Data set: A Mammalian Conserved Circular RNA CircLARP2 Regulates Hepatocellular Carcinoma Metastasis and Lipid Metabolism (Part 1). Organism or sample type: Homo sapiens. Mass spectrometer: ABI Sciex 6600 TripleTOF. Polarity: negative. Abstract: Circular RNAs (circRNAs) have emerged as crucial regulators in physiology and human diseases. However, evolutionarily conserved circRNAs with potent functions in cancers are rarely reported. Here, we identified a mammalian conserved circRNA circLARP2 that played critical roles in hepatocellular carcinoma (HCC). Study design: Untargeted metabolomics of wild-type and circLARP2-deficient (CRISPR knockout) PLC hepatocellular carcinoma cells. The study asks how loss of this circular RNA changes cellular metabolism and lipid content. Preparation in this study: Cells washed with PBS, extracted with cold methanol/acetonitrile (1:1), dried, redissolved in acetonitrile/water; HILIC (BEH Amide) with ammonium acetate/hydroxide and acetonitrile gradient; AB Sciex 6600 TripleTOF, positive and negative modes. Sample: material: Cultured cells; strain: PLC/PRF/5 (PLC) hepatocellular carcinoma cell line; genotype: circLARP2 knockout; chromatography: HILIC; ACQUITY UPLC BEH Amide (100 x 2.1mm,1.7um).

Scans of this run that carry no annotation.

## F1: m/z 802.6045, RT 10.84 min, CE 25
78.958	56
152.996	75
229.197	59
253.218	147
267.234	753
279.234	157
281.250	527
283.241	410
293.251	51
327.234	999
355.266	62
356.269	99
357.273	47
419.260	58
474.338	76
492.348	341
701.512	70
742.579	560

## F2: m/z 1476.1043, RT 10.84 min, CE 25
127.923	20
140.012	24
196.039	24
227.201	30
253.220	28
255.203	23
255.234	464
281.250	999
452.279	53
690.509	53
716.527	434

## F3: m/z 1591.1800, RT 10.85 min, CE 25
119.649	48
140.726	52
168.043	73
255.234	348
256.237	92
279.234	289
280.236	79
281.250	999
282.253	259
283.264	70
744.557	275
745.563	285
770.571	298
771.580	334
1440.909	52

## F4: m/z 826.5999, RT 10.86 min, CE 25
279.235	82
281.249	132
283.265	199
293.250	324
303.233	730
305.249	999
310.094	77
319.264	89
739.532	135
766.575	726

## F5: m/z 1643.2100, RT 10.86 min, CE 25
90.366	120
142.353	101
155.864	118
279.234	549
280.238	159
281.250	999
282.252	235
307.265	404
309.283	153
396.471	112
760.514	130
770.574	323
771.572	323
796.587	419
797.592	345

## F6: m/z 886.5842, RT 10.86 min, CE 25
112.985	999
132.049	47
281.251	61
729.120	51
753.693	50

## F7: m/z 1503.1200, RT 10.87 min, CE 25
140.011	30
253.218	41
255.234	332
256.237	76
281.250	999
282.253	252
452.278	41
716.527	250
717.529	241

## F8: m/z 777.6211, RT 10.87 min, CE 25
78.958	58
152.995	28
168.043	205
253.218	97
254.221	57
255.233	46
267.234	162
268.237	107
281.250	23
283.266	34
305.250	23
329.250	22
330.254	26
331.259	21
690.525	21
717.593	999

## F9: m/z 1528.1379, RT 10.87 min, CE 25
78.958	21
140.012	23
253.219	36
255.234	230
281.249	999
282.253	21
283.265	25
452.280	27
716.526	282
742.541	121

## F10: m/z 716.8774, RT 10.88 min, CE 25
140.011	32
196.038	21
253.218	62
255.234	361
256.237	34
281.249	999
282.253	104
452.280	43

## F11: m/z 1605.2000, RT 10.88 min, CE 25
75.422	72
90.574	75
131.953	77
255.236	168
269.250	434
270.253	127
270.867	77
279.233	259
281.250	999
282.253	257
301.879	99
321.929	78
659.900	79
758.573	363
759.580	247
770.571	275
771.566	208
1428.320	90

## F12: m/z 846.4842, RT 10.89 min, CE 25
89.960	45
164.927	76
253.219	52
255.235	183
279.991	85
281.249	444
298.002	271
303.235	123
385.193	104
411.209	216
536.234	265
562.251	171
586.710	57
846.484	999

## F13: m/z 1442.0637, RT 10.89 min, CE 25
93.966	62
154.971	54
173.179	52
213.760	211
255.234	316
281.249	838
305.250	999
317.791	58
436.283	74
452.283	64
585.361	63
602.738	77
700.221	67
716.530	391
724.533	429
867.903	57
1136.474	63

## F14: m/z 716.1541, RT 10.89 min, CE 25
140.011	28
253.218	109
255.234	343
281.249	999
283.265	34
452.280	49

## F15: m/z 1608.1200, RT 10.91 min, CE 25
138.627	250
140.711	228
188.338	297
243.185	257
255.236	308
281.251	488
301.953	446
307.265	471
308.546	284
862.900	274
889.581	684
890.591	999
1169.069	261

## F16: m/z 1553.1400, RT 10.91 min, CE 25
140.012	51
151.345	50
281.249	279
283.265	419
284.268	129
303.234	999
304.237	223
386.649	41
480.312	103
533.779	53
766.546	290
767.547	287
792.747	48
833.879	55
1295.321	52
1340.776	58
1518.591	50

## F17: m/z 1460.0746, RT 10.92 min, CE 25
140.011	23
253.218	67
255.234	125
281.250	999
283.265	20
478.296	25
716.526	167
742.543	181

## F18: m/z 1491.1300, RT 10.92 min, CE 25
78.958	23
140.011	42
196.037	23
253.218	152
254.221	38
255.234	314
256.237	74
281.250	999
282.253	285
283.264	62
301.902	26
452.281	32
716.526	307
717.530	281

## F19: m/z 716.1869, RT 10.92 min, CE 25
140.011	27
196.038	21
253.218	163
255.234	341
281.250	999
283.266	53
452.281	42

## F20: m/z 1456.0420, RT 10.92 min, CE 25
140.012	44
253.218	160
255.234	296
280.733	48
281.249	999
282.254	45
283.264	69
303.235	92
304.238	55
397.998	40
452.280	50
611.837	45
716.528	326
738.364	45
1055.547	45
1209.655	44
1336.930	48

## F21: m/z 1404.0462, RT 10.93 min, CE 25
112.987	90
138.175	90
253.220	234
255.234	291
267.234	859
281.249	999
686.517	426
716.529	423
745.611	107

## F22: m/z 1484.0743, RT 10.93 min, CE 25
78.958	23
140.012	62
196.038	31
253.218	139
255.234	236
259.243	61
281.250	696
282.254	33
283.265	446
303.234	999
452.280	30
480.312	82
716.527	322
766.543	461

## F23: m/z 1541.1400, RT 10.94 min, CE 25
99.031	28
140.013	36
155.990	27
253.704	38
259.244	52
260.249	30
281.251	105
283.265	385
284.269	114
303.234	999
304.238	292
434.032	27
480.313	57
481.311	29
762.384	26
766.542	324
767.546	317
1114.344	29

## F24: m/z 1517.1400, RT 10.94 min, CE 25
281.250	999
282.253	289
301.867	21
343.696	21
478.293	34
479.303	24
742.542	203
743.544	202

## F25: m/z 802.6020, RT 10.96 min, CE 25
78.958	155
152.995	196
253.217	319
255.233	105
267.233	562
279.234	999
281.250	569
283.270	92
293.250	381
294.251	115
297.281	193
327.235	173
355.266	186
419.255	94
433.275	152
492.354	97
715.532	136
742.577	859

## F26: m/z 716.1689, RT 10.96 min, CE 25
140.012	37
196.038	22
253.218	317
255.234	344
281.250	999
283.265	98
452.281	45

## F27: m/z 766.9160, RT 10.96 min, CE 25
140.011	37
196.038	31
259.244	65
283.265	439
284.268	47
303.234	999
304.237	126
480.312	64

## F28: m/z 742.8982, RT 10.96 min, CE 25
140.011	22
281.250	999
282.253	93
478.296	33

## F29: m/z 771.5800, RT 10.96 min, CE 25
168.043	49
224.069	30
255.234	257
256.237	155
279.234	160
280.238	91
281.250	999
282.253	700
283.265	60
284.268	39
307.266	190
308.269	158
506.328	21
507.333	37
771.576	293

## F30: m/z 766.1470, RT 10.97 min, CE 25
140.011	40
196.038	26
259.244	79
283.265	425
303.234	999
480.312	82

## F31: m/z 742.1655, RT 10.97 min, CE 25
140.011	24
281.250	999
478.296	35

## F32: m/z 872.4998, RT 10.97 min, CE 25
98.002	82
112.985	202
164.949	87
198.801	100
263.880	107
281.250	578
298.003	240
334.161	95
399.188	94
411.206	183
429.262	100
516.249	103
562.249	504
872.502	999

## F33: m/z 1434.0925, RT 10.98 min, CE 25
140.011	31
253.188	23
253.218	365
255.234	327
281.250	999
283.265	123
452.281	47
716.527	553
717.528	29

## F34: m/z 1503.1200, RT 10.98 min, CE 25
123.369	23
140.011	33
196.873	26
253.217	158
254.223	40
255.233	159
256.237	38
281.250	999
282.253	302
283.266	49
303.233	24
419.573	25
478.294	32
716.529	185
717.529	175
742.545	121
743.545	102
1390.048	25

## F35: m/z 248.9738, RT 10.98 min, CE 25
248.974	999
249.310	9

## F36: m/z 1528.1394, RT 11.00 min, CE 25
253.218	27
281.250	999
283.265	23
303.235	39
478.294	28
716.524	29
742.542	334

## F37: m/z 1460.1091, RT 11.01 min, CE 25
253.218	63
255.234	33
281.250	999
478.296	35
716.527	63
742.543	286

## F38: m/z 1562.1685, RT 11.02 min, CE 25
255.234	63
259.245	28
281.249	999
283.265	95
303.234	182
304.240	33
305.248	39
309.284	30
329.250	87
330.256	29
478.298	30
728.567	65
742.544	260
758.570	62
766.542	70
767.546	42
792.557	37
793.574	29

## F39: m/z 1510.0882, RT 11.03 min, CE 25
78.958	28
140.011	62
196.038	40
255.233	25
259.243	69
281.250	936
282.253	39
283.265	439
303.234	999
304.237	21
329.250	76
462.300	22
478.293	34
480.311	90
742.543	246
766.543	447
767.543	22
792.563	48

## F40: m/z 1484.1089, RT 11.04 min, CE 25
140.011	42
253.219	80
255.234	37
259.244	71
281.249	127
283.265	436
301.901	31
303.234	999
305.250	24
462.304	21
480.313	87
716.530	65
766.542	474
767.547	21

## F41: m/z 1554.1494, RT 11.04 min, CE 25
281.250	999
283.265	35
303.234	64
304.239	22
478.297	41
742.543	331

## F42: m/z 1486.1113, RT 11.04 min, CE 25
140.011	21
281.250	999
303.233	24
478.296	31
742.542	314

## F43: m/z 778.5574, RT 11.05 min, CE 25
78.958	38
168.042	71
227.202	39
255.234	873
259.245	71
281.249	367
283.265	40
303.200	35
303.234	999
305.250	230
331.265	117
332.268	100
474.335	41
492.348	152
618.339	40
718.540	240
728.561	127

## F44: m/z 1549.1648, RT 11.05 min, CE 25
83.807	107
111.179	120
112.985	132
160.964	116
166.314	124
176.759	119
217.582	150
234.789	150
255.234	611
281.249	999
282.253	258
289.412	114
703.554	166
728.561	200
745.562	227
770.570	169
771.571	144

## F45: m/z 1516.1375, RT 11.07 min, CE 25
281.250	999
282.253	26
301.900	31
478.298	36
742.543	306

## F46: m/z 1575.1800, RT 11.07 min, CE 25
112.985	236
173.092	83
255.233	436
256.237	100
279.236	128
281.250	999
282.254	317
301.899	132
305.250	121
307.268	173
702.548	223
703.551	88
728.562	239
729.573	198
770.574	215
771.575	223
796.591	147
1482.481	97

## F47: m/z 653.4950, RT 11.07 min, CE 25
97.986	92
100.896	89
137.010	85
254.250	337
312.256	170
337.287	522
346.813	97
363.267	242
381.277	999
415.265	759
485.126	101

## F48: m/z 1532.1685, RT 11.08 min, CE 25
255.234	156
281.249	999
446.305	28
464.317	72
728.563	692
729.563	29
788.571	45

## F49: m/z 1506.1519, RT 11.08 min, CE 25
99.134	30
101.500	33
122.526	28
167.466	31
253.218	47
255.234	999
281.215	47
281.249	859
281.282	56
329.251	31
464.319	120
702.546	647
728.561	679
762.560	63
788.579	59
835.306	39

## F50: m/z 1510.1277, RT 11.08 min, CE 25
78.958	33
140.012	36
255.234	71
259.245	59
281.250	313
282.253	74
283.265	442
303.234	999
329.249	30
480.306	95
504.426	27
597.685	26
705.560	25
729.562	26
742.547	59
766.542	441
784.497	24
1253.980	25

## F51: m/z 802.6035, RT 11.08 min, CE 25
78.958	115
152.996	183
253.218	199
255.234	80
267.234	134
279.234	324
281.249	324
283.268	206
293.250	999
295.264	75
297.280	168
327.236	121
419.261	126
433.275	74
466.333	106
701.521	54
715.531	230
742.575	470

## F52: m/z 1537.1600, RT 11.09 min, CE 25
255.234	510
256.238	104
269.250	126
281.249	999
282.254	280
283.264	232
284.268	103
295.266	97
303.234	337
304.238	127
305.249	106
309.281	118
329.249	293
702.550	105
703.551	154
759.580	134
792.561	147
793.563	115

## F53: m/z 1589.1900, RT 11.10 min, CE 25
255.234	88
267.233	64
281.249	999
282.254	222
295.265	170
296.269	42
503.706	37
728.558	188
729.569	155
754.580	93
755.588	76
758.576	60
759.571	92
774.548	37
784.586	197
785.595	176
881.039	41
1456.938	42

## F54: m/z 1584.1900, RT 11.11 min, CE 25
94.049	71
114.442	71
255.233	177
281.249	999
303.233	296
304.238	119
305.250	227
432.839	104
535.100	92
556.310	79
618.306	84
728.562	328
729.565	88
730.567	107
754.579	247
778.588	87
779.578	125
780.582	175

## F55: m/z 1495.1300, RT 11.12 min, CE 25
281.249	119
283.244	205
284.248	113
301.952	142
305.251	297
327.234	707
328.239	264
331.265	999
332.270	325
464.317	198
465.319	87
750.546	266
751.549	320
774.546	239
775.555	325
1277.161	89
1347.399	87
1482.960	86

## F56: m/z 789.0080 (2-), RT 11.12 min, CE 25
253.217	32
255.234	75
281.249	999
282.253	121
446.307	25
464.315	77
728.563	517
729.568	238

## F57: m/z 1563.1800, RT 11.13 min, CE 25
253.218	39
255.234	182
256.237	47
267.234	146
268.238	30
269.250	102
281.249	999
282.253	271
283.263	37
295.266	71
296.269	32
331.264	33
464.316	42
465.317	29
728.562	314
729.566	246
758.571	256
759.574	233

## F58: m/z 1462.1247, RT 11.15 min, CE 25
253.218	263
255.234	71
279.234	999
281.250	994
282.252	57
283.266	391
313.130	48
716.529	160
742.544	846
785.210	48
938.346	70

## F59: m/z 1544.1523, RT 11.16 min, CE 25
81.714	41
140.012	46
229.197	57
279.234	150
280.238	62
281.250	149
283.243	380
307.264	50
327.234	999
353.079	43
446.305	66
464.315	251
513.000	37
645.869	48
742.529	50
743.546	47
744.553	41
774.546	724

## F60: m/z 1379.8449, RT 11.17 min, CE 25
101.023	959
113.024	999
123.975	881
195.946	881
265.141	746
572.909	797
807.226	801
1000.193	811
1095.195	844
